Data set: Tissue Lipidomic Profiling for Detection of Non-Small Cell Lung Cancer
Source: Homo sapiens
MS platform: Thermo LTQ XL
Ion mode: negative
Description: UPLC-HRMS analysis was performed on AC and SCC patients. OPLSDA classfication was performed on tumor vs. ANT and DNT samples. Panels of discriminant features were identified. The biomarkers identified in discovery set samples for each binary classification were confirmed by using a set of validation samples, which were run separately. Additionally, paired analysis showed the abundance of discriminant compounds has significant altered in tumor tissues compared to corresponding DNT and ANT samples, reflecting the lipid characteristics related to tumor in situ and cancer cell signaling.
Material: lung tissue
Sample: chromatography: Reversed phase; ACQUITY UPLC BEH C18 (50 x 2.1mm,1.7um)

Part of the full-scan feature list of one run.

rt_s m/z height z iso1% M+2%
187 699.4777 4.1e4 - - -
187 264.0636 4.1e4 - - -
187 248.9725 4.1e4 - - -
187 311.2223 3.9e4 - - -
187 531.3450 3.7e4 - - -
187 122.9742 3.3e4 - - -
187 118.9910 2.9e4 - - -
188 158.9741 4.8e5 - - -
188 115.9191 3.5e5 - - -
188 834.5493 2.6e5 - - -
188 624.4239 2.5e5 1 39 -
188 217.0474 2.2e5 - - -
188 522.3213 1.2e5 1 39 -
188 457.1431 9.9e4 - - -
188 463.1455 9.3e4 - - -
188 152.0087 9.2e4 - - -
188 789.4707 9.1e4 1 49 -
188 651.4431 6.8e4 - - -
188 620.4655 6.2e4 - - -
188 126.0181 4.1e4 - - -
188 115.0021 3.3e4 - - -
188 166.0245 3.2e4 - - -
189 100.9320 5.4e4 - - -
189 513.3243 3.6e4 - - -
189 283.1909 3.2e4 - - -
189 164.0340 3.0e4 - - -
190 444.3601 1.6e5 1 33 -
190 506.3605 4.7e4 - - -
190 141.0014 3.1e4 - - -
190 455.3179 2.8e4 - - -
191 677.4334 7.5e4 - - -
191 377.0850 5.0e4 - - -
191 194.0195 4.8e4 - - -
191 473.2818 4.7e4 - - -
191 645.4065 4.5e4 - - -
191 167.0085 3.7e4 - - -
193 741.4704 3.7e5 1 40 15
193 715.1249 5.9e4 - - -
193 716.1254 4.5e4 - - -
193 169.0503 3.7e4 - - -
194 562.3865 1.4e5 1 38 -
194 126.0011 1.2e5 - - -
194 610.3954 4.7e4 - - -
194 859.5528 4.5e4 - - -
194 746.4966 4.2e4 - - -
195 536.3712 4.7e5 1 29 -
195 593.4051 3.6e5 1 47 8
195 843.5571 5.5e4 - - -
195 127.9974 2.9e4 - - -
196 860.5646 1.7e5 - - -
196 491.3404 1.4e5 - - -
196 1174.9075 5.3e4 - - -
196 862.5773 5.0e4 - - -
197 548.3770 3.9e5 1 33 -
197 818.5539 1.6e5 1 52 -
197 117.0541 3.2e4 - - -
197 648.9129 3.1e4 - - -
197 223.1330 3.1e4 - - -
197 183.0035 3.1e4 - - -
197 163.0387 2.8e4 - - -
198 573.3189 9.4e4 1 40 -
198 661.3924 5.3e4 - - -
198 295.0639 3.4e4 - - -
198 1190.8964 3.3e4 - - -
198 159.1013 2.8e4 - - -
198 250.1442 2.7e4 - - -
198 676.4551 2.7e4 - - -
200 109.9980 3.1e4 - - -
200 166.0136 3.1e4 - - -
201 844.5688 1.1e5 1 52 -
201 861.5687 9.9e4 - - -
201 479.3556 4.4e4 - - -
201 222.8967 3.3e4 - - -
201 176.0453 3.0e4 - - -
201 183.1014 2.6e4 - - -
202 133.9981 5.6e5 - - -
202 698.9098 8.2e4 - - -
202 146.9645 4.8e4 - - -
202 757.5205 4.4e4 - - -
202 136.0389 3.3e4 - - -
202 221.0304 3.2e4 - - -
202 118.9910 3.2e4 - - -
202 147.0185 3.0e4 - - -
202 167.0349 2.6e4 - - -
203 772.5124 9.3e4 1 48 -
203 517.2657 3.9e4 - - -
204 835.4737 4.7e4 - - -
204 609.3613 3.4e4 - - -
204 228.9592 2.6e4 - - -
206 691.5024 4.4e5 1 39 10
206 903.5022 1.0e5 1 48 -
206 197.9620 7.1e4 - - -
206 626.5108 5.6e4 - - -
206 195.0239 5.2e4 - - -
206 127.0384 2.8e4 - - -
206 761.4958 2.7e4 - - -
206 136.8902 2.6e4 - - -
207 432.3600 1.7e5 1 32 -
207 488.3866 1.4e5 1 34 32
207 858.5494 8.8e4 - - -
207 816.5365 8.3e4 1 48 -
207 893.5385 5.1e4 - - -
207 677.5080 4.1e4 - - -
207 623.4156 3.8e4 - - -
207 226.9775 3.5e4 - - -
207 700.9070 2.6e4 - - -
208 566.4028 2.8e5 1 34 -
208 498.4154 1.9e5 1 33 -
208 917.5383 1.1e5 1 48 29
208 515.4052 8.0e4 - - -
208 579.3892 6.9e4 - - -
208 706.8804 5.7e4 - - -
208 607.4210 5.1e4 - - -
208 154.9723 4.1e4 - - -
208 239.0274 3.3e4 - - -
209 842.5537 1.1e5 - - -
209 868.5688 5.8e4 1 52 -
209 634.4448 5.0e4 - - -
209 500.3773 4.3e4 - - -
209 608.4276 3.9e4 - - -
209 519.3807 3.2e4 - - -
209 926.5227 2.9e4 - - -
210 694.4656 4.7e5 1 36 10
210 901.5433 8.6e4 1 67 -
210 376.0854 5.6e4 - - -
210 804.5170 3.2e4 - - -
210 1139.6688 2.8e4 - - -
211 592.4181 5.1e4 - - -
211 886.5805 3.9e4 - - -
211 143.0345 3.1e4 - - -
213 636.4602 4.1e5 1 40 11
213 879.5018 2.3e5 1 47 -
213 884.5653 5.8e4 1 49 -
213 524.4309 4.2e4 - - -
213 879.1928 3.3e4 - - -
213 881.1917 3.1e4 - - -
213 948.1823 3.1e4 - - -
213 880.1948 3.1e4 - - -
213 147.0185 2.9e4 - - -
213 183.0034 2.8e4 - - -
213 285.2065 2.7e4 - - -
214 610.4446 2.5e5 1 32 -
214 899.5291 4.1e4 - - -
214 136.0330 2.7e4 - - -
215 160.8406 8.1e4 - - -
215 162.8376 6.5e4 - - -
215 195.8096 4.5e4 - - -
215 749.5442 4.4e4 1 51 -
215 183.0657 2.7e4 - - -
216 546.3919 4.6e5 1 35 -
216 763.5107 5.8e4 - - -
216 886.4926 4.0e4 - - -
216 1165.6849 3.4e4 - - -
217 520.3760 2.9e5 1 32 -
217 608.3926 1.5e5 1 35 -
217 720.4811 1.3e5 1 50 -
219 717.4703 2.2e5 1 48 12
219 711.4235 4.9e4 - - -
219 730.5017 4.3e4 - - -
219 685.4072 4.1e4 - - -
219 847.5308 3.7e4 - - -
219 802.5595 3.4e4 - - -
219 953.4761 2.8e4 - - -
220 754.5017 2.5e5 1 40 -
220 1123.6736 1.9e5 1 68 -
220 637.4311 1.5e5 1 58 -
220 789.5269 1.2e5 - - -
220 705.4182 9.4e4 1 53 -
220 885.4887 8.4e4 - - -
220 627.4027 6.5e4 - - -
220 785.4962 5.9e4 1 76 -
220 789.1800 3.3e4 - - -
220 529.4253 3.1e4 - - -
220 859.5529 2.9e4 - - -
220 181.0505 2.8e4 - - -
221 736.4915 5.7e4 1 66 -
222 738.5069 2.1e5 1 56 -
222 762.5067 9.2e4 - - -
222 662.4760 7.2e4 1 33 -
222 836.5640 7.0e4 1 51 -
222 548.4080 4.8e4 - - -
222 719.8884 3.5e4 - - -
222 145.0141 2.7e4 - - -
223 780.5175 2.3e5 1 55 -
223 779.5552 1.0e5 - - -
223 896.5433 7.0e4 1 49 -
223 180.0301 5.7e4 - - -
223 693.5168 2.9e4 - - -
224 929.5179 7.9e4 1 52 -
224 821.5719 7.2e4 - - -
224 163.0023 5.1e4 - - -
224 1125.6793 4.7e4 - - -
224 572.4074 4.3e4 - - -
224 709.2901 4.2e4 - - -
224 132.0552 4.1e4 - - -
224 573.4511 3.9e4 - - -
224 145.0393 3.0e4 - - -
226 381.3367 5.3e5 1 26 -
226 923.5043 3.9e5 1 55 21
226 355.3212 2.1e5 1 26 -
